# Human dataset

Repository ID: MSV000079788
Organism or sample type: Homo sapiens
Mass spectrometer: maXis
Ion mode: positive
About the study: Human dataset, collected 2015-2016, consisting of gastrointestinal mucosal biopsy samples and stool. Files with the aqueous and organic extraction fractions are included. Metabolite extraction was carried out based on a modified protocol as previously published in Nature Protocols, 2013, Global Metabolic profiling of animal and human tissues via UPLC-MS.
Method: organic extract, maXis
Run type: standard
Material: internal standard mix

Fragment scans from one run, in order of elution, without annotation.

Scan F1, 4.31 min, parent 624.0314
622.029 100
540.004 16
477.988 8
475.994 6
558.015 6
393.972 5
455.983 4
624.038 4
415.974 3
351.962 3
413.975 3
541.006 3
331.955 2
291.941 2

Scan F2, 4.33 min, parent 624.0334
622.030 100
540.006 14
477.991 8
558.013 6
624.034 5
393.971 4
455.985 4
475.997 4
331.954 4
415.974 3
413.978 3
622.114 2
395.968 2
267.939 2

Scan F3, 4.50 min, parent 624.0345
622.029 100
540.005 14
477.991 7
475.992 5
558.016 5
393.971 4
455.984 4
413.977 3
331.954 3
289.946 3
624.029 2
415.975 2
290.928 2
541.007 2

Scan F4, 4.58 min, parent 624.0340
622.028 100
540.007 12
477.991 7
558.016 6
393.971 4
455.990 4
475.995 3
331.955 3
415.973 2
624.037 2
289.943 2
541.008 2
291.939 2
413.981 2

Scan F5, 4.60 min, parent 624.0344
622.030 100
540.005 13
477.988 8
455.988 7
558.016 6
475.992 5
393.973 4
413.976 3
331.955 3
415.971 3
624.033 3
269.940 3
541.004 2
353.951 2

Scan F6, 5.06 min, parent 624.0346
622.029 100
540.007 15
477.989 6
455.984 5
393.970 5
624.031 4
475.994 4
558.019 4
331.955 3
541.010 2
415.973 2
351.961 2
289.945 2
413.977 2

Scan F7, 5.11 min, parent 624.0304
622.030 100
540.005 20
477.990 5
558.016 4
475.994 4
413.979 4
393.970 4
455.988 3
331.955 3
624.035 3
415.974 3
351.966 3
329.953 2
269.939 1

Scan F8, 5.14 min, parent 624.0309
622.030 100
540.006 17
477.987 8
558.019 6
475.992 6
455.989 4
393.973 4
624.032 3
351.962 3
415.971 3
541.011 3
413.979 3
331.950 2
289.943 2

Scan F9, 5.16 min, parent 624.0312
622.029 100
540.006 15
477.990 9
558.016 6
455.991 6
393.970 4
413.978 4
331.955 4
624.031 4
541.009 2
373.967 2
475.991 2
289.944 2
269.936 2

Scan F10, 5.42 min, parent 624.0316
622.030 100
540.005 15
477.990 7
558.017 6
475.995 6
393.971 4
455.983 4
413.974 3
331.951 3
624.027 3
415.970 3
541.009 2
351.959 2
289.945 2

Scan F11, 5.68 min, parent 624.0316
622.030 100
540.008 17
477.992 6
624.030 6
558.015 6
475.996 5
393.972 4
455.987 4
413.976 4
415.973 3
331.954 3
541.008 3
457.988 2
289.945 2

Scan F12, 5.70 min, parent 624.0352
622.031 100
540.007 16
477.989 6
558.018 4
393.969 4
475.994 3
624.037 3
415.972 3
413.977 3
455.988 3
541.007 2
289.942 2
331.952 2
478.986 2

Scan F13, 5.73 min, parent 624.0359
622.029 100
540.005 15
477.990 8
558.014 8
393.969 6
331.954 4
413.977 4
455.988 4
415.975 3
624.030 3
475.997 3
289.943 3
541.010 3
353.958 2

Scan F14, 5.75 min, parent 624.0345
622.029 100
540.007 15
477.989 9
393.970 6
455.987 5
475.995 4
558.016 4
541.006 4
331.955 4
415.972 3
413.977 3
624.031 3
125.990 2
457.980 2

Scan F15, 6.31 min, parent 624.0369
622.030 100
540.005 14
477.993 6
475.998 4
558.015 4
415.970 3
393.970 3
455.986 3
624.032 2
331.953 2
541.010 2
413.977 2
269.936 2
287.948 2

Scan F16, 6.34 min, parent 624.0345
622.030 100
540.006 14
477.988 6
558.014 6
393.970 6
624.034 5
455.988 5
413.979 4
475.991 3
331.954 3
541.016 2
415.971 2
351.958 2
494.006 2

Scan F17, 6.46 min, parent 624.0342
622.030 100
540.005 15
477.986 9
558.014 5
475.995 4
455.989 4
393.968 3
415.975 3
624.036 3
289.943 2
541.013 2
331.953 2
413.976 2
329.962 2

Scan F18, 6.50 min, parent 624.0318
622.029 100
540.005 14
477.990 8
475.996 5
393.970 5
558.016 5
455.988 4
415.971 3
624.035 3
413.978 3
331.955 3
541.009 2
351.960 2
478.979 2

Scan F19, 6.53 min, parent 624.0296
622.029 100
540.005 15
558.016 7
393.970 5
477.991 5
475.998 4
455.987 4
624.032 3
413.979 3
415.974 3
331.953 3
541.007 2
351.957 2
287.947 2

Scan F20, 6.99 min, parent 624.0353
622.029 100
540.006 20
475.996 7
477.989 6
393.972 6
558.020 6
624.033 4
415.973 4
455.986 4
289.945 3
351.957 3
413.977 3
353.958 3
349.963 2

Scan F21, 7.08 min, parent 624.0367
622.029 100
540.004 17
477.988 6
558.017 6
393.971 5
475.988 4
415.975 3
624.033 3
413.974 3
541.004 3
285.953 2
331.953 2
351.961 2
287.952 2

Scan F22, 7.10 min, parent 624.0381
622.029 100
540.007 14
477.990 7
558.015 6
475.995 4
393.973 3
624.036 3
455.988 3
415.970 3
373.966 2
413.978 2
292.927 2
541.008 2
478.980 2

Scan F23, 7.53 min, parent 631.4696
327.231 100
328.241 26
133.067 18
322.236 17
353.200 15
273.029 15
253.075 14
509.168 14
306.257 13
329.975 13
569.023 12
511.049 11
500.864 11
518.871 11

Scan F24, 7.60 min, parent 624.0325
622.029 100
540.007 14
477.989 6
558.016 5
393.971 5
475.991 4
415.972 3
624.034 3
455.990 3
353.957 3
541.006 3
331.953 2
245.939 2
395.968 2

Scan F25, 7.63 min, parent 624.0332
622.029 100
540.005 17
477.990 7
393.972 6
558.013 5
475.995 4
415.973 4
413.981 3
455.985 3
351.959 2
624.031 2
457.982 2
269.934 2
289.942 2

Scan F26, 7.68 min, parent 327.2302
327.229 100
186.221 25
137.136 14
174.898 13
185.136 12
261.173 12
196.030 12
281.133 12
192.869 11
270.805 11
261.897 11
262.888 11
229.029 11
245.882 11

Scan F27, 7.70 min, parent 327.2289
327.228 100
192.917 13
141.008 12
199.033 12
243.897 12
117.966 12
135.951 11
171.049 11
243.872 11
215.065 10
239.882 10
157.900 10
189.867 10
285.275 10

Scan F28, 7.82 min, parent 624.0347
622.029 100
540.006 14
477.989 9
558.019 4
475.995 4
455.988 4
393.973 4
413.976 3
125.990 3
351.962 3
624.034 3
415.973 2
541.010 2
331.952 2

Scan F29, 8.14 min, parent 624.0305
622.029 100
540.006 15
477.988 7
558.019 5
624.035 3
475.994 3
413.979 3
455.991 2
415.971 2
393.973 2
331.952 2
541.014 2
333.955 2
349.963 1

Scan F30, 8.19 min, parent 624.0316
622.029 100
540.008 15
558.019 5
477.988 4
475.994 4
393.970 3
624.033 3
455.986 3
351.958 3
541.005 3
413.974 2
415.973 2
352.949 2
373.967 2
